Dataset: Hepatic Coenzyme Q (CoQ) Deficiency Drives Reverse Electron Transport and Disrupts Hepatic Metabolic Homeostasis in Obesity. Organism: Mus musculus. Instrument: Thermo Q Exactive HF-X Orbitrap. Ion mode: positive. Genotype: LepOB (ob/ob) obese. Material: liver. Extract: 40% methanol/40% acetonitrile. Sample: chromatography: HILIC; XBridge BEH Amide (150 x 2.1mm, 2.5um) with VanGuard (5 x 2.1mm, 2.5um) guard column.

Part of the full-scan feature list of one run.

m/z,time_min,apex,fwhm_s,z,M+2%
193.972,6.99,2.9e4,11,-,-
322.982,6.99,2.8e4,7,-,-
193.976,6.99,2.3e4,7,-,-
174.008,6.99,2.3e4,8,-,-
144.063,6.99,2.2e4,26,-,-
130.050,6.99,1.8e4,15,-,-
317.115,6.99,1.8e4,33,-,-
113.060,6.99,1.7e4,53,-,-
258.111,7.01,5.9e4,8,-,-
331.932,7.01,4.7e4,12,-,-
301.954,7.01,3.2e4,12,-,-
325.915,7.01,3.1e4,11,-,-
153.979,7.01,2.8e4,5,-,-
302.206,7.01,2.4e4,53,-,-
157.084,7.01,2.2e4,40,-,-
341.946,7.01,1.7e4,11,-,-
144.951,7.03,4.3e4,11,-,-
259.943,7.03,4.3e4,12,-,-
297.112,7.03,1.9e4,7,-,-
371.925,7.03,1.7e4,5,-,-
236.080,7.05,9.9e4,8,-,-
172.097,7.05,3.8e4,30,-,-
123.092,7.05,3.3e4,43,-,-
365.908,7.05,1.9e4,13,-,-
159.113,7.05,1.8e4,43,-,-
302.160,7.07,7.7e4,8,-,-
392.288,7.07,3.0e4,83,-,-
162.088,7.07,2.2e4,6,-,-
174.113,7.07,2.1e4,27,-,-
327.008,7.07,1.9e4,38,-,-
234.912,7.07,1.7e4,30,-,-
231.171,7.10,5.7e4,9,-,-
206.118,7.10,2.4e4,123,-,-
212.936,7.10,1.7e4,14,-,-
314.160,7.10,1.6e4,16,-,-
170.081,7.12,1.9e4,7,-,-
296.918,7.12,1.8e4,18,-,-
175.083,7.14,6.5e4,8,-,-
116.071,7.14,5.8e4,9,-,-
179.035,7.14,3.1e4,8,-,-
122.970,7.14,2.7e4,32,-,-
98.061,7.14,2.7e4,9,-,-
112.087,7.14,2.3e4,22,-,-
211.181,7.14,1.8e4,95,-,-
124.968,7.14,1.5e4,13,-,-
178.123,7.16,1.4e5,142,-,-
276.940,7.16,1.2e5,105,-,-
74.061,7.16,1.1e5,13,-,-
144.950,7.16,5.8e4,56,-,-
189.124,7.16,3.9e4,7,-,-
340.882,7.16,2.8e4,10,-,-
226.988,7.16,2.5e4,18,-,-
309.986,7.16,2.1e4,6,-,-
83.086,7.16,1.8e4,10,-,-
273.921,7.16,1.8e4,26,-,-
171.113,7.16,1.7e4,8,-,-
219.987,7.16,1.7e4,5,-,-
223.097,7.16,1.6e4,13,-,-
240.016,7.16,1.6e4,7,-,-
153.101,7.16,1.6e4,31,-,-
164.030,7.18,8.2e4,9,-,-
268.894,7.18,5.9e4,13,-,-
165.139,7.18,5.8e4,533,-,-
358.368,7.18,5.2e4,105,-,-
335.126,7.18,5.1e4,36,1,-
129.053,7.18,4.7e4,23,-,-
241.155,7.18,4.6e4,10,-,-
173.129,7.18,2.8e4,8,-,-
146.948,7.18,2.6e4,67,-,-
350.897,7.18,2.2e4,9,-,-
195.073,7.18,2.0e4,156,-,-
392.907,7.18,1.9e4,9,-,-
318.191,7.18,1.9e4,9,-,-
308.886,7.18,1.9e4,13,-,-
147.115,7.18,1.8e4,7,-,-
316.921,7.18,1.5e4,8,-,-
194.079,7.20,3.6e4,34,-,-
269.994,7.20,2.9e4,10,-,-
124.087,7.23,6.7e4,96,-,-
346.233,7.23,1.7e4,45,-,-
147.109,7.25,9.4e4,11,-,-
145.061,7.25,4.2e4,8,-,-
273.044,7.25,3.0e4,23,-,-
372.319,7.25,2.5e4,57,-,-
267.089,7.25,2.4e4,9,-,-
176.128,7.27,1.4e5,7,-,-
207.015,7.27,1.4e5,11,-,-
432.281,7.27,1.2e5,132,-,-
170.056,7.27,8.9e4,9,-,-
527.644,7.27,5.1e4,8,-,-
164.991,7.27,4.9e4,13,-,-
689.679,7.27,4.0e4,8,-,-
221.111,7.27,3.5e4,87,-,-
289.008,7.27,2.9e4,13,-,-
236.009,7.27,2.6e4,14,-,-
501.199,7.27,2.6e4,7,-,-
403.233,7.27,2.5e4,72,-,-
285.179,7.27,2.4e4,156,-,-
179.126,7.27,2.3e4,43,-,-
85.042,7.27,2.1e4,10,-,-
196.885,7.27,2.0e4,25,-,-
172.170,7.27,1.7e4,37,-,-
219.186,7.27,1.7e4,30,-,-
194.118,7.29,1.7e5,53,-,-
689.177,7.29,1.6e5,10,-,-
499.144,7.29,1.5e5,10,1,-
505.161,7.29,1.4e5,9,-,-
245.045,7.29,1.3e5,13,-,-
324.846,7.29,9.8e4,74,-,-
443.117,7.29,9.6e4,9,-,-
608.160,7.29,9.6e4,9,2,-
210.997,7.29,8.7e4,10,-,-
187.012,7.29,8.6e4,60,-,-
203.139,7.29,8.0e4,11,-,-
376.042,7.29,7.5e4,8,-,-
194.886,7.29,7.3e4,73,-,-
692.186,7.29,7.0e4,9,2,-
220.895,7.29,6.7e4,35,-,-
225.016,7.29,6.5e4,14,-,-
242.054,7.29,6.0e4,91,-,-
328.205,7.29,5.7e4,412,-,-
371.228,7.29,5.3e4,127,-,-
85.029,7.29,5.1e4,13,-,-
250.025,7.29,5.0e4,11,-,-
270.010,7.29,4.8e4,13,-,-
516.152,7.29,4.3e4,6,-,-
483.179,7.29,4.3e4,5,-,-
293.146,7.29,4.3e4,6,-,-
172.989,7.29,4.2e4,10,-,-
189.010,7.29,4.1e4,78,-,-
521.627,7.29,3.9e4,8,2,-
356.058,7.29,3.7e4,8,-,-
546.091,7.29,3.5e4,6,-,-
667.195,7.29,3.3e4,6,-,-
161.985,7.29,3.2e4,10,-,-
213.160,7.29,3.0e4,56,-,-
289.994,7.29,2.8e4,13,-,-
543.117,7.29,2.8e4,5,-,-
122.097,7.29,2.7e4,70,-,-
267.134,7.29,2.6e4,6,-,-
520.333,7.29,2.5e4,20,-,-
371.164,7.29,2.5e4,52,-,-
616.146,7.29,2.5e4,10,-,-
178.036,7.29,2.4e4,50,-,-
80.050,7.29,2.3e4,28,-,-
241.059,7.29,2.2e4,18,-,-
142.006,7.29,2.2e4,30,-,-
233.202,7.29,2.1e4,21,-,-
371.047,7.29,2.0e4,8,-,-
457.161,7.29,1.8e4,7,-,-
399.347,7.29,1.8e4,15,-,-
353.075,7.31,1.8e5,11,-,-
440.109,7.31,1.6e5,9,2,-
477.162,7.31,1.4e5,8,-,-
145.979,7.31,1.3e5,72,-,-
267.027,7.31,1.2e5,15,-,-
162.993,7.31,1.1e5,29,-,-
268.012,7.31,9.4e4,10,-,-
168.006,7.31,8.0e4,10,-,-
354.060,7.31,7.3e4,8,-,-
544.093,7.31,7.1e4,8,-,-
129.066,7.31,6.4e4,17,-,-
513.144,7.31,5.7e4,8,2,-
437.100,7.31,5.6e4,8,-,-
244.023,7.31,4.0e4,10,-,-
365.106,7.31,4.0e4,11,-,-
203.034,7.31,3.4e4,11,-,-
522.111,7.31,3.1e4,6,-,-
532.121,7.31,3.1e4,10,-,-
252.023,7.31,2.9e4,10,-,-
863.246,7.31,2.9e4,8,-,-
124.037,7.31,2.7e4,6,-,-
214.895,7.31,2.7e4,61,-,-
712.144,7.31,2.7e4,8,-,-
119.086,7.31,2.2e4,53,-,-
130.417,7.31,2.0e4,11,-,-
157.134,7.31,1.9e4,22,-,-
207.006,7.31,1.6e4,14,-,-
129.684,7.31,1.6e4,10,-,-
524.135,7.33,1.7e5,9,2,-
252.144,7.33,1.6e5,8,-,-
611.169,7.33,8.6e4,9,2,-
430.162,7.33,5.6e4,11,-,-
476.307,7.33,4.2e4,155,-,-
147.013,7.33,4.1e4,19,-,-
179.064,7.33,4.0e4,305,-,-
171.993,7.33,3.2e4,15,-,-
205.130,7.33,2.6e4,10,-,-
673.213,7.33,2.4e4,5,-,-
236.910,7.33,2.1e4,34,-,-
605.653,7.33,2.0e4,7,-,-
391.284,7.35,9.6e4,108,-,-
605.152,7.35,6.8e4,9,-,-
375.057,7.35,4.7e4,14,-,-
129.996,7.35,3.4e4,11,-,-
433.284,7.35,3.1e4,98,-,-
443.619,7.35,2.9e4,8,-,-
742.160,7.35,2.9e4,9,-,-
120.983,7.35,2.7e4,29,-,-
284.207,7.35,2.6e4,14,-,-
